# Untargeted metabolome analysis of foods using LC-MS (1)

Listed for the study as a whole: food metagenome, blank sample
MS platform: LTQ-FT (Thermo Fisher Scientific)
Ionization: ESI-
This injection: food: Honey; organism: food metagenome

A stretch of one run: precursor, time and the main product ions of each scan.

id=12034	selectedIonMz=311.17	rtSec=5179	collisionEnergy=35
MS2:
129.05 = 3
169.98 = 4
183.01 = 100
184.02 = 18
196.96 = 13
225.13 = 3
239.06 = 7
247.29 = 7
248.73 = 3
249.36 = 47
253.19 = 3
267.21 = 13
293.22 = 60
311.31 = 19
//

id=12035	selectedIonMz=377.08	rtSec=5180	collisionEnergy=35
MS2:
160.96 = 94
179.06 = 96
226.11 = 18
249.43 = 13
250.67 = 37
262.88 = 19
285.05 = 19
289.18 = 13
305.25 = 14
322.95 = 15
333.04 = 42
341.12 = 100
344.25 = 20
358.79 = 53
//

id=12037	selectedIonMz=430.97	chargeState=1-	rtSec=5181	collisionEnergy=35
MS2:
168.94 = 66
281.01 = 100
331.46 = 21
340.24 = 12
367.91 = 12
369.14 = 12
384.38 = 28
385.06 = 25
386.25 = 16
387.24 = 68
390.80 = 14
394.11 = 13
412.42 = 66
413.11 = 32
//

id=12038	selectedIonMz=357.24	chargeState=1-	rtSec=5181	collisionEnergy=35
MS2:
199.29 = 7
200.97 = 4
215.14 = 3
217.29 = 4
243.47 = 3
257.02 = 16
284.99 = 4
285.74 = 7
309.25 = 8
315.31 = 9
323.35 = 3
339.34 = 100
340.35 = 4
341.21 = 17
//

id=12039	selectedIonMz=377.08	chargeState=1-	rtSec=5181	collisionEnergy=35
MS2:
161.00 = 56
178.99 = 100
221.03 = 26
251.11 = 15
263.06 = 19
317.21 = 21
331.45 = 13
332.41 = 21
333.25 = 31
338.97 = 19
340.58 = 18
341.25 = 81
344.29 = 16
358.79 = 55
//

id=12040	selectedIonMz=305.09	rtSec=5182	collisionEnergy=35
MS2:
100.97 = 15
112.84 = 32
126.92 = 31
142.99 = 66
160.99 = 31
178.96 = 15
215.04 = 27
233.15 = 13
243.23 = 13
259.16 = 13
261.34 = 100
277.12 = 15
286.58 = 27
287.19 = 65
//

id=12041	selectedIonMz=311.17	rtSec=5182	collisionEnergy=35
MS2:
140.92 = 6
170.07 = 5
182.96 = 100
184.04 = 24
184.98 = 5
197.16 = 8
198.12 = 8
247.15 = 4
249.38 = 46
267.34 = 19
268.07 = 7
283.30 = 4
293.19 = 71
311.41 = 25
//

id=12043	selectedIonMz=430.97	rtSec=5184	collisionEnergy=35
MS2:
168.97 = 100
225.27 = 22
231.05 = 26
281.07 = 95
326.40 = 15
339.48 = 23
340.18 = 12
386.51 = 18
387.19 = 14
403.57 = 14
412.37 = 47
413.24 = 25
415.13 = 12
431.08 = 13
//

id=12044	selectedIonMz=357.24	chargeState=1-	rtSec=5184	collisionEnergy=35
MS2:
184.95 = 4
201.18 = 2
263.35 = 2
271.29 = 5
285.23 = 4
297.08 = 6
299.42 = 3
313.36 = 5
315.28 = 2
321.30 = 6
323.40 = 11
325.47 = 5
339.25 = 100
341.39 = 12
//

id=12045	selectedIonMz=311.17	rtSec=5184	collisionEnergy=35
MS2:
141.03 = 4
182.97 = 100
184.04 = 17
198.07 = 13
211.36 = 5
225.24 = 4
239.08 = 4
243.18 = 6
247.22 = 8
249.32 = 36
253.05 = 5
267.18 = 20
293.23 = 53
311.23 = 11
//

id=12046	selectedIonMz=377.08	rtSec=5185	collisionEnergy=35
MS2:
161.06 = 66
178.98 = 100
203.21 = 14
215.14 = 12
221.08 = 16
251.06 = 21
263.05 = 16
305.31 = 12
323.20 = 17
332.44 = 24
335.00 = 11
341.06 = 59
358.57 = 19
359.31 = 24
//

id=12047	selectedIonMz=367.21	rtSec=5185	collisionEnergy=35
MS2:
156.95 = 2
186.99 = 6
205.11 = 7
277.20 = 29
279.29 = 8
295.30 = 6
299.48 = 3
305.28 = 100
307.16 = 7
323.29 = 48
336.94 = 2
349.18 = 15
//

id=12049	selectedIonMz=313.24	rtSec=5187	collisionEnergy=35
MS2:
185.01 = 11
197.16 = 28
199.18 = 15
213.10 = 12
216.89 = 4
219.16 = 5
251.34 = 40
253.31 = 21
267.41 = 19
269.31 = 45
293.29 = 4
295.24 = 100
297.36 = 5
313.32 = 6
//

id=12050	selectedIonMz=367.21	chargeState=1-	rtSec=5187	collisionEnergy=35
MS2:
186.96 = 2
204.95 = 4
273.07 = 4
277.17 = 20
279.24 = 8
295.30 = 5
299.28 = 4
305.23 = 100
307.19 = 2
321.08 = 3
323.23 = 41
349.28 = 13
//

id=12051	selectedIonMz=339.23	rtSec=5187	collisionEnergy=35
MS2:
170.02 = 4
183.04 = 51
183.94 = 5
185.11 = 4
197.02 = 7
225.10 = 2
255.31 = 3
271.14 = 5
293.16 = 8
295.31 = 11
311.29 = 3
321.32 = 100
323.32 = 25
339.30 = 4
//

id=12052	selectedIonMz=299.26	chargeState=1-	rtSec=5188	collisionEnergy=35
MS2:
185.10 = 8
199.14 = 7
221.23 = 5
229.37 = 6
237.32 = 79
253.18 = 35
254.36 = 15
255.14 = 36
256.47 = 7
263.16 = 18
279.35 = 4
281.32 = 100
283.37 = 13
284.24 = 5
//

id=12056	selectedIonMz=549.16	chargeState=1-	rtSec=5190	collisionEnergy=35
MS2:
217.09 = 2
311.23 = 3
386.52 = 3
397.56 = 6
405.67 = 2
442.38 = 2
481.23 = 4
491.30 = 3
503.23 = 100
505.27 = 10
509.24 = 4
519.01 = 3
530.20 = 2
531.23 = 5
//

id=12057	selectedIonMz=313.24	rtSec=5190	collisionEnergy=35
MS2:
185.01 = 12
197.16 = 28
199.31 = 17
213.17 = 7
219.23 = 7
241.18 = 9
249.36 = 7
251.30 = 49
253.30 = 28
267.25 = 16
269.34 = 35
293.39 = 7
295.18 = 100
297.24 = 8
//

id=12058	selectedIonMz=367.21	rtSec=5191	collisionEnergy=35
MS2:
187.02 = 4
204.94 = 4
247.15 = 3
277.14 = 28
279.24 = 13
295.20 = 10
305.28 = 100
307.22 = 4
321.08 = 2
323.28 = 53
339.05 = 2
349.25 = 8
//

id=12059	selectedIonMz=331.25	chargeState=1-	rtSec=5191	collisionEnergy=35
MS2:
235.17 = 5
241.22 = 8
245.03 = 7
251.44 = 13
257.33 = 4
269.13 = 7
285.20 = 14
287.30 = 18
295.26 = 19
303.00 = 4
304.20 = 4
313.24 = 100
314.98 = 5
316.29 = 7
//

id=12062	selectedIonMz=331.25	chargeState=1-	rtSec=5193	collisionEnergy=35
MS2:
197.24 = 5
241.00 = 4
251.29 = 22
253.36 = 5
255.27 = 4
259.05 = 3
269.50 = 3
271.09 = 6
285.13 = 14
287.24 = 10
289.17 = 3
295.12 = 5
313.30 = 100
316.05 = 4
//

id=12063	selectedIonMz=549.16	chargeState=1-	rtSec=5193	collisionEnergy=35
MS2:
339.34 = 3
340.78 = 4
396.81 = 3
415.29 = 4
488.77 = 5
489.57 = 3
494.48 = 3
503.31 = 100
505.39 = 3
513.28 = 5
517.26 = 4
530.67 = 16
531.57 = 12
547.29 = 3
//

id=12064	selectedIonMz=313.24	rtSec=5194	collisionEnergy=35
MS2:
169.19 = 4
184.98 = 9
197.23 = 24
199.16 = 21
209.24 = 4
213.01 = 3
247.21 = 3
251.26 = 57
253.31 = 52
267.34 = 16
269.21 = 54
283.28 = 4
285.08 = 4
295.29 = 100
//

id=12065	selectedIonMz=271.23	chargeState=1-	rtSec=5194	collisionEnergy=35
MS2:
169.28 = 3
191.16 = 4
195.53 = 2
197.18 = 2
209.15 = 8
211.20 = 9
225.18 = 49
227.08 = 27
235.32 = 5
236.04 = 6
251.44 = 5
253.25 = 100
255.20 = 3
271.43 = 4
//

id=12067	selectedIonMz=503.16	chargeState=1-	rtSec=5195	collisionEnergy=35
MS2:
161.01 = 35
178.95 = 39
221.17 = 80
229.87 = 10
262.62 = 14
278.96 = 9
323.04 = 100
340.92 = 23
413.40 = 12
414.59 = 9
443.06 = 22
475.15 = 14
484.66 = 86
485.52 = 26
//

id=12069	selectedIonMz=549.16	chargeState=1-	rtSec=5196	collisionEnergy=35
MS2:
278.06 = 4
283.27 = 9
382.85 = 8
422.48 = 4
472.69 = 7
476.41 = 5
487.57 = 6
503.32 = 100
504.99 = 4
512.64 = 3
513.50 = 6
517.31 = 4
521.14 = 4
530.94 = 12
//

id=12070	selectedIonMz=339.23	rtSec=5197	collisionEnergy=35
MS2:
182.96 = 51
184.01 = 10
197.09 = 4
221.17 = 2
239.18 = 4
275.28 = 2
285.25 = 3
293.16 = 7
295.22 = 6
303.35 = 2
311.37 = 2
321.26 = 100
323.29 = 30
339.37 = 3
//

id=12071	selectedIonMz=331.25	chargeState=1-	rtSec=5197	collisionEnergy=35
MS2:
181.35 = 2
209.15 = 2
234.96 = 3
251.21 = 17
253.36 = 3
268.08 = 3
269.12 = 4
271.40 = 3
285.11 = 8
287.27 = 2
295.13 = 3
303.11 = 4
313.19 = 100
316.09 = 2
//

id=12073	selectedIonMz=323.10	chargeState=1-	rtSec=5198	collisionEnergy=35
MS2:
100.93 = 30
112.98 = 38
125.02 = 8
142.99 = 26
161.05 = 100
179.04 = 14
203.07 = 13
221.05 = 21
233.11 = 82
235.17 = 8
251.09 = 9
275.04 = 10
279.33 = 55
305.12 = 58
//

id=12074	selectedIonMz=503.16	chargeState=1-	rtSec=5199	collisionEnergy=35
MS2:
160.96 = 37
179.02 = 33
221.09 = 26
262.95 = 26
281.06 = 18
323.15 = 100
341.21 = 34
413.16 = 37
457.17 = 11
459.21 = 14
465.50 = 11
467.38 = 20
484.55 = 22
486.23 = 14
//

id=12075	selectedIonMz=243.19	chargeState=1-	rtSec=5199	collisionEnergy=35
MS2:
130.92 = 9
139.01 = 12
140.96 = 9
163.09 = 8
174.95 = 11
181.17 = 48
197.22 = 68
198.21 = 9
199.12 = 30
200.14 = 17
210.90 = 8
213.36 = 8
225.12 = 100
225.87 = 41
//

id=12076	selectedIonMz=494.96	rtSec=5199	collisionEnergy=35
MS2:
168.91 = 2
431.04 = 100
476.44 = 4
//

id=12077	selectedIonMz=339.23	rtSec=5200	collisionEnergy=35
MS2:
146.07 = 2
182.97 = 57
184.12 = 9
197.11 = 3
239.23 = 5
271.34 = 3
275.43 = 4
293.17 = 5
295.33 = 10
311.34 = 2
321.30 = 100
323.25 = 37
339.26 = 4
//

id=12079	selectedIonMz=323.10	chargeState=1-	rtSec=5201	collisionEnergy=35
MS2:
100.95 = 23
113.00 = 31
143.00 = 24
161.00 = 100
178.92 = 18
184.89 = 6
203.08 = 10
221.02 = 11
233.07 = 98
235.09 = 10
263.05 = 7
279.31 = 48
293.18 = 6
305.22 = 52
//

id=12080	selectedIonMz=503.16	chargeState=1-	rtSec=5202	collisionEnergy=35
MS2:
160.92 = 54
179.00 = 71
221.11 = 34
262.82 = 16
281.01 = 26
323.11 = 100
340.66 = 15
341.28 = 19
413.38 = 37
443.28 = 16
457.30 = 30
467.21 = 28
484.96 = 55
486.04 = 34
//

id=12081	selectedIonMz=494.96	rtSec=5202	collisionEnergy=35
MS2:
431.14 = 100
477.45 = 3
//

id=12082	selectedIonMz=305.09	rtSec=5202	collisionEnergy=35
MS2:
112.90 = 14
123.95 = 11
125.05 = 12
127.03 = 14
143.04 = 60
161.01 = 17
167.16 = 10
215.13 = 20
220.82 = 12
227.23 = 18
245.04 = 18
261.25 = 100
286.22 = 29
287.13 = 45
//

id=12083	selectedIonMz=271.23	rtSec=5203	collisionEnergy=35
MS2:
111.16 = 5
151.03 = 7
197.09 = 5
209.15 = 19
211.16 = 4
225.08 = 36
227.17 = 22
229.05 = 5
235.01 = 6
241.01 = 6
243.25 = 5
253.16 = 100
255.22 = 15
256.22 = 6
//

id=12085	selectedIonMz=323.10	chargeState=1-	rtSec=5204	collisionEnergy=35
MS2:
100.96 = 30
112.97 = 41
124.99 = 7
130.76 = 8
142.95 = 30
160.90 = 100
179.01 = 17
203.00 = 18
221.15 = 16
233.01 = 91
235.27 = 8
275.05 = 12
279.29 = 64
305.14 = 86
//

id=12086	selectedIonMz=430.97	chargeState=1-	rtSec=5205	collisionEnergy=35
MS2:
168.97 = 72
218.98 = 7
230.95 = 13
250.90 = 6
281.11 = 100
281.96 = 6
311.39 = 6
344.10 = 6
387.43 = 10
407.86 = 5
412.35 = 12
413.17 = 16
421.41 = 6
431.27 = 5
//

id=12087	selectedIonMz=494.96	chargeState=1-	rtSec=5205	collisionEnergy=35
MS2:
431.04 = 100
451.39 = 2
477.25 = 4
//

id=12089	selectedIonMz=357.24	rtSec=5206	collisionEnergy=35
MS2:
187.03 = 3
201.16 = 3
215.29 = 2
229.05 = 4
257.35 = 3
263.27 = 3
285.31 = 5
297.31 = 3
299.27 = 4
311.28 = 4
315.28 = 2
323.35 = 8
339.21 = 100
341.40 = 16
//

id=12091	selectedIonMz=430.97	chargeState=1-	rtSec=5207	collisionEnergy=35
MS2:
168.93 = 97
219.10 = 9
231.08 = 15
281.07 = 100
282.02 = 6
311.24 = 8
341.41 = 9
343.24 = 8
385.17 = 10
386.19 = 6
387.29 = 9
412.32 = 17
413.39 = 17
431.21 = 10
//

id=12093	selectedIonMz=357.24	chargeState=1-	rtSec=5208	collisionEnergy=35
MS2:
184.92 = 3
199.17 = 4
201.05 = 3
229.22 = 3
257.10 = 4
285.28 = 6
299.25 = 5
313.18 = 4
315.30 = 3
321.09 = 3
323.34 = 10
338.70 = 12
339.37 = 100
341.40 = 18
//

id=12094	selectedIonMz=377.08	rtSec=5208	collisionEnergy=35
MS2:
112.97 = 9
130.77 = 8
160.93 = 38
179.03 = 100
221.16 = 14
262.98 = 16
280.92 = 13
332.29 = 17
333.23 = 11
339.27 = 15
341.05 = 57
343.63 = 8
358.11 = 14
358.94 = 27
//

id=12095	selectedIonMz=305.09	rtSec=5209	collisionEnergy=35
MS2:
112.96 = 6
123.95 = 9
126.92 = 11
138.95 = 5
143.01 = 18
161.07 = 11
215.06 = 15
243.23 = 10
245.15 = 7
261.24 = 100
275.04 = 5
285.10 = 6
286.30 = 26
287.22 = 32
//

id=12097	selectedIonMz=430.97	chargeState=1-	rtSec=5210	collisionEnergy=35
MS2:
169.05 = 63
218.96 = 5
230.99 = 11
249.11 = 3
280.99 = 100
282.13 = 5
311.31 = 15
341.36 = 10
385.02 = 5
386.51 = 4
389.57 = 4
395.34 = 3
412.42 = 8
413.18 = 13
//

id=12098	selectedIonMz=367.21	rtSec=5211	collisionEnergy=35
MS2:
205.02 = 3
277.18 = 13
279.30 = 9
295.26 = 8
305.25 = 100
307.11 = 5
323.33 = 38
330.92 = 3
337.06 = 2
349.20 = 7
//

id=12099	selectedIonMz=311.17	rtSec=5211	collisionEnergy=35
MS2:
170.24 = 3
183.07 = 100
183.99 = 20
196.89 = 11
198.24 = 4
211.61 = 3
225.08 = 3
239.10 = 3
243.29 = 4
247.20 = 4
249.31 = 29
267.39 = 15
293.19 = 52
311.21 = 12
//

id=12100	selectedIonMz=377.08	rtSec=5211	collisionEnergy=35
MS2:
142.98 = 9
160.96 = 48
178.91 = 100
254.65 = 6
257.07 = 11
262.81 = 14
280.94 = 13
314.52 = 7
331.30 = 9
332.44 = 8
333.44 = 17
339.27 = 14
341.03 = 59
358.92 = 50
//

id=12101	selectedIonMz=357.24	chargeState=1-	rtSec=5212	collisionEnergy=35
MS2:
201.19 = 3
215.11 = 4
229.26 = 3
255.16 = 3
257.39 = 3
263.53 = 3
283.29 = 3
297.28 = 6
311.00 = 3
315.30 = 4
321.32 = 4
323.18 = 9
339.23 = 100
341.26 = 19
//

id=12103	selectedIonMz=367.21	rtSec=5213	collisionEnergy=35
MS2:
187.01 = 2
205.00 = 3
277.13 = 10
279.30 = 11
295.28 = 6
305.27 = 100
307.14 = 3
323.28 = 37
349.38 = 7
//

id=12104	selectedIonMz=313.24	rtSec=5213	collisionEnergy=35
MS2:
184.86 = 19
197.31 = 34
199.20 = 18
211.20 = 8
213.07 = 5
241.25 = 5
251.36 = 48
253.26 = 37
267.28 = 58
269.15 = 42
270.06 = 6
275.03 = 4
295.16 = 100
297.50 = 13
//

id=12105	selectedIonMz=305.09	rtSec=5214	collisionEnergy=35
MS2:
94.97 = 6
112.85 = 9
123.96 = 13
126.91 = 11
142.99 = 26
160.96 = 17
197.09 = 5
245.32 = 6
261.32 = 100
263.12 = 5
274.93 = 4
285.12 = 7
286.07 = 9
287.20 = 38
//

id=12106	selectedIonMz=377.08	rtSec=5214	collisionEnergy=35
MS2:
142.88 = 13
160.95 = 92
179.05 = 100
221.00 = 14
262.99 = 11
282.47 = 13
287.14 = 20
296.98 = 15
323.01 = 18
332.42 = 17
333.47 = 11
341.18 = 95
358.39 = 65
359.30 = 15
//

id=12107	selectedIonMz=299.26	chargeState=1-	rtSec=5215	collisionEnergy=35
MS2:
185.01 = 4
196.96 = 4
199.18 = 6
227.10 = 4
237.24 = 10
239.23 = 4
253.25 = 39
255.29 = 38
263.33 = 10
267.05 = 8
281.17 = 100
282.16 = 5
283.24 = 7
283.96 = 7
//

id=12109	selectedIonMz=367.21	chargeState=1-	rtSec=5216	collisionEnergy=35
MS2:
205.06 = 3
277.11 = 11
279.32 = 9
295.23 = 8
305.22 = 100
323.29 = 37
349.23 = 5
//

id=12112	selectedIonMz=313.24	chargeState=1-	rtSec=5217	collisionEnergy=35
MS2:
183.13 = 6
185.01 = 5
197.09 = 25
199.24 = 15
213.26 = 5
241.12 = 9
251.33 = 28
253.19 = 32
267.24 = 39
269.24 = 35
270.75 = 6
277.09 = 7
295.17 = 100
297.08 = 5
//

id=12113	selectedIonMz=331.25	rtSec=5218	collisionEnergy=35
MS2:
156.88 = 5
234.98 = 4
243.17 = 2
251.36 = 30
253.01 = 2
269.30 = 15
275.42 = 2
285.36 = 11
287.30 = 4
289.15 = 3
295.12 = 7
297.35 = 4
310.88 = 5
313.26 = 100
//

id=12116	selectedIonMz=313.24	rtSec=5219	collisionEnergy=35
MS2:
183.23 = 7
185.22 = 11
197.23 = 24
199.14 = 18
213.42 = 11
215.40 = 5
250.73 = 5
251.37 = 23
253.20 = 27
267.26 = 68
269.35 = 25
285.25 = 6
295.24 = 100
297.42 = 7
//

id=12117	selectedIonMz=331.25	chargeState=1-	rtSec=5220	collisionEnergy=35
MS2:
170.98 = 2
241.09 = 5
251.37 = 14
253.33 = 5
263.12 = 3
285.10 = 3
287.28 = 2
295.30 = 5
313.31 = 100
314.00 = 4
//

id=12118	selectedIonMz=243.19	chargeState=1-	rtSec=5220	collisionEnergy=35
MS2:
76.69 = 5
111.09 = 7
174.85 = 5
181.29 = 7
197.18 = 82
199.12 = 27
200.13 = 27
208.04 = 5
209.21 = 7
215.13 = 13
222.98 = 16
225.12 = 100
225.87 = 27
227.28 = 32
//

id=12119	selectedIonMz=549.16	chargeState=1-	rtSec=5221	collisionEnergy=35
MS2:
193.47 = 4
208.10 = 3
353.10 = 3
389.33 = 4
458.68 = 3
472.76 = 3
484.48 = 6
489.28 = 7
493.35 = 3
495.11 = 5
503.24 = 100
505.39 = 13
531.26 = 26
531.89 = 5
//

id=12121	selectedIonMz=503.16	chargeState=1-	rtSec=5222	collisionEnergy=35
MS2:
161.03 = 91
178.92 = 85
221.03 = 46
281.22 = 21
323.14 = 100
341.22 = 79
415.36 = 35
421.97 = 21
457.25 = 67
459.28 = 41
460.01 = 50
467.01 = 48
484.65 = 23
487.86 = 26
//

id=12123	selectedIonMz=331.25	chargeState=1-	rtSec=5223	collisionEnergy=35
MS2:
160.76 = 5
205.22 = 3
251.24 = 11
255.30 = 3
256.00 = 3
261.22 = 3
269.35 = 3
272.78 = 5
285.05 = 3
287.35 = 5
295.27 = 15
303.03 = 7
313.22 = 100
315.50 = 8
//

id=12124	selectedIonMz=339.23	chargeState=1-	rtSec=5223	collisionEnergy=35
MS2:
169.99 = 3
182.91 = 47
184.01 = 8
197.03 = 3
197.93 = 3
239.13 = 4
293.16 = 7
295.32 = 8
307.45 = 2
311.32 = 3
319.37 = 2
321.27 = 100
323.37 = 29
339.36 = 7
//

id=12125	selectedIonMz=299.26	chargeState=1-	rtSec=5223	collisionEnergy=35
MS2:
114.92 = 12
156.86 = 7
225.26 = 9
237.26 = 39
253.26 = 75
255.20 = 86
257.23 = 7
262.11 = 6
263.21 = 9
267.20 = 7
271.02 = 16
281.13 = 100
283.23 = 27
284.12 = 14
//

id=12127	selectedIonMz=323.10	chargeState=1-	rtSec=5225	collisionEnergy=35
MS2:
100.91 = 15
112.97 = 24
119.04 = 7
142.87 = 21
154.87 = 8
160.95 = 93
179.03 = 10
203.00 = 12
221.04 = 13
233.04 = 72
235.05 = 11
275.11 = 7
279.27 = 100
305.15 = 54
//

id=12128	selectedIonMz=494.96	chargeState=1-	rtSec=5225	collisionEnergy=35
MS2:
431.06 = 100
476.50 = 2
477.48 = 3
//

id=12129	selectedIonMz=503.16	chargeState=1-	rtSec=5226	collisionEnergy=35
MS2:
143.11 = 15
161.07 = 22
178.93 = 29
221.12 = 12
280.86 = 13
323.24 = 100
341.19 = 29
411.22 = 24
457.57 = 16
459.25 = 29
465.19 = 12
467.26 = 17
484.82 = 28
485.94 = 32
//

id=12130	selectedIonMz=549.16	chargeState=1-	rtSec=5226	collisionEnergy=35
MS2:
187.10 = 11
227.19 = 5
249.83 = 5
311.32 = 5
409.24 = 12
475.63 = 9
481.32 = 5
490.07 = 6
502.78 = 28
503.39 = 100
505.33 = 9
513.67 = 12
531.46 = 8
540.43 = 7
//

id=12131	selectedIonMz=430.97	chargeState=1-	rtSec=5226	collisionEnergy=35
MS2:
168.96 = 66
170.04 = 6
230.89 = 14
232.19 = 9
268.70 = 7
281.07 = 100
282.03 = 10
339.53 = 12
373.46 = 6
377.20 = 5
413.15 = 19
413.88 = 7
414.60 = 7
431.17 = 18
//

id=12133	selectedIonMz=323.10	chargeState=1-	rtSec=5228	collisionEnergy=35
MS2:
100.99 = 18
112.93 = 19
124.98 = 9
142.99 = 25
160.91 = 100
179.02 = 15
203.08 = 13
221.14 = 20
233.06 = 72
235.11 = 9
275.04 = 6
279.33 = 70
293.05 = 5
305.14 = 54
//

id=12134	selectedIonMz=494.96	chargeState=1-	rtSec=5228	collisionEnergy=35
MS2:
431.10 = 100
449.28 = 2
//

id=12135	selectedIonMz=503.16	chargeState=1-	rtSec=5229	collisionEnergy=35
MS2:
143.03 = 26
161.09 = 37
178.91 = 48
221.00 = 36
262.93 = 29
280.54 = 32
323.09 = 100
341.09 = 42
382.19 = 11
413.18 = 21
443.12 = 35
458.84 = 29
484.30 = 14
485.18 = 48
//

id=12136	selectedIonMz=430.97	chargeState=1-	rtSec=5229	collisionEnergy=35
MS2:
169.03 = 82
169.90 = 23
231.07 = 6
281.08 = 100
282.05 = 30
285.12 = 7
311.43 = 14
330.95 = 11
386.16 = 8
387.31 = 12
413.46 = 25
414.29 = 13
415.29 = 12
431.07 = 31
//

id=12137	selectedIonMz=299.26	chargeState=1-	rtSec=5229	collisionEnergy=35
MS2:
142.99 = 6
178.23 = 6
185.06 = 11
228.30 = 6
237.26 = 22
239.24 = 21
253.31 = 39
255.23 = 25
256.00 = 7
263.13 = 30
267.35 = 6
281.17 = 100
282.42 = 7
284.24 = 7
//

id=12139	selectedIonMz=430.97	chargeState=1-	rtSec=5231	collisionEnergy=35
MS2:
168.90 = 95
230.93 = 6
280.98 = 100
282.16 = 4
305.12 = 4
331.25 = 3
342.13 = 3
385.01 = 4
387.42 = 4
395.31 = 4
412.15 = 8
413.24 = 8
415.12 = 6
431.25 = 4
//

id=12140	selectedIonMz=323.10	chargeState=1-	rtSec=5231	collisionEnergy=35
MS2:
100.98 = 16
112.98 = 24
119.02 = 9
130.78 = 8
143.05 = 20
161.04 = 100
167.09 = 8
179.04 = 18
203.09 = 14
221.06 = 16
233.02 = 88
235.15 = 9
279.35 = 56
305.13 = 53
//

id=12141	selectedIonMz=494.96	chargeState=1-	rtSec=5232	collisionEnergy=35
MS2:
431.03 = 100
449.40 = 2
//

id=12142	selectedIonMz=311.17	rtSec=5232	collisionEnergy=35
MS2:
170.03 = 4
182.98 = 100
184.08 = 18
197.09 = 9
211.10 = 3
238.98 = 4
243.08 = 3
247.19 = 4
249.21 = 32
251.15 = 2
267.35 = 10
283.28 = 3
293.19 = 38
311.37 = 17
//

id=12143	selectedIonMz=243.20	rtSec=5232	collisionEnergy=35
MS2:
108.69 = 5
110.99 = 16
129.90 = 6
144.88 = 7
173.07 = 7
181.12 = 12
183.08 = 5
195.24 = 6
197.22 = 38
199.08 = 36
200.15 = 7
225.11 = 100
225.91 = 16
227.32 = 20
//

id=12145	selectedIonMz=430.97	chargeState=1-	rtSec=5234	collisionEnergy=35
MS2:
168.99 = 90
231.04 = 10
281.08 = 100
282.21 = 3
331.05 = 5
339.41 = 3
370.46 = 3
385.07 = 4
386.76 = 4
387.42 = 3
389.74 = 5
412.17 = 7
413.50 = 12
431.03 = 6
//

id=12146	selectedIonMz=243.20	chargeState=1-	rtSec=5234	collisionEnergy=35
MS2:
73.18 = 5
100.97 = 5
149.15 = 16
164.88 = 4
175.07 = 8
181.23 = 20
183.15 = 14
197.11 = 92
199.12 = 51
200.06 = 17
201.06 = 6
209.14 = 14
225.18 = 100
227.20 = 19
//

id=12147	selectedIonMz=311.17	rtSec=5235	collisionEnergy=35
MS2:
98.89 = 3
169.96 = 7
182.96 = 100
184.00 = 13
185.23 = 3
196.99 = 9
239.01 = 8
243.25 = 6
247.28 = 5
249.34 = 33
253.27 = 2
267.27 = 13
293.25 = 43
311.16 = 15
//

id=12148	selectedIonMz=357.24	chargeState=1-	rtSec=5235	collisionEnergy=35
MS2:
171.06 = 4
185.13 = 3
187.04 = 4
201.06 = 4
257.23 = 6
263.34 = 5
269.27 = 3
285.19 = 4
299.21 = 3
313.29 = 3
315.18 = 3
323.40 = 8
339.38 = 100
341.24 = 18
//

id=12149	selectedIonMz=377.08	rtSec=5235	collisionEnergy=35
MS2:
143.09 = 6
161.04 = 52
179.00 = 100
251.00 = 23
263.12 = 17
280.79 = 11
293.09 = 10
314.43 = 9
322.15 = 14
333.50 = 16
340.32 = 12
341.23 = 58
358.39 = 16
359.31 = 34
//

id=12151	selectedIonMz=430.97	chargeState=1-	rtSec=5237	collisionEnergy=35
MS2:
168.98 = 100
231.00 = 14
262.20 = 3
281.00 = 100
281.94 = 3
341.36 = 3
342.50 = 2
368.23 = 3
385.25 = 5
387.33 = 5
395.20 = 3
411.91 = 2
413.13 = 10
431.10 = 12
//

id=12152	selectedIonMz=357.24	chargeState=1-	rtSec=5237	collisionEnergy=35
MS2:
171.07 = 3
187.09 = 3
199.18 = 2
201.17 = 3
229.13 = 2
243.10 = 4
263.10 = 3
285.40 = 4
297.36 = 5
299.22 = 3
313.23 = 3
323.38 = 9
339.29 = 100
341.37 = 17
//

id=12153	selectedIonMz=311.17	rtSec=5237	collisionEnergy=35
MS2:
170.01 = 5
182.95 = 100
184.03 = 15
197.17 = 10
212.03 = 7
224.94 = 5
226.01 = 4
239.24 = 4
243.30 = 7
247.10 = 9
249.22 = 31
267.32 = 13
293.18 = 47
311.29 = 15
//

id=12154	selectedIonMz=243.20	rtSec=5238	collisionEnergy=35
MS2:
92.84 = 6
114.82 = 6
125.96 = 5
150.95 = 6
174.84 = 12
181.28 = 8
183.14 = 7
197.20 = 38
198.97 = 20
214.02 = 5
214.95 = 10
225.25 = 100
226.18 = 13
227.08 = 38
//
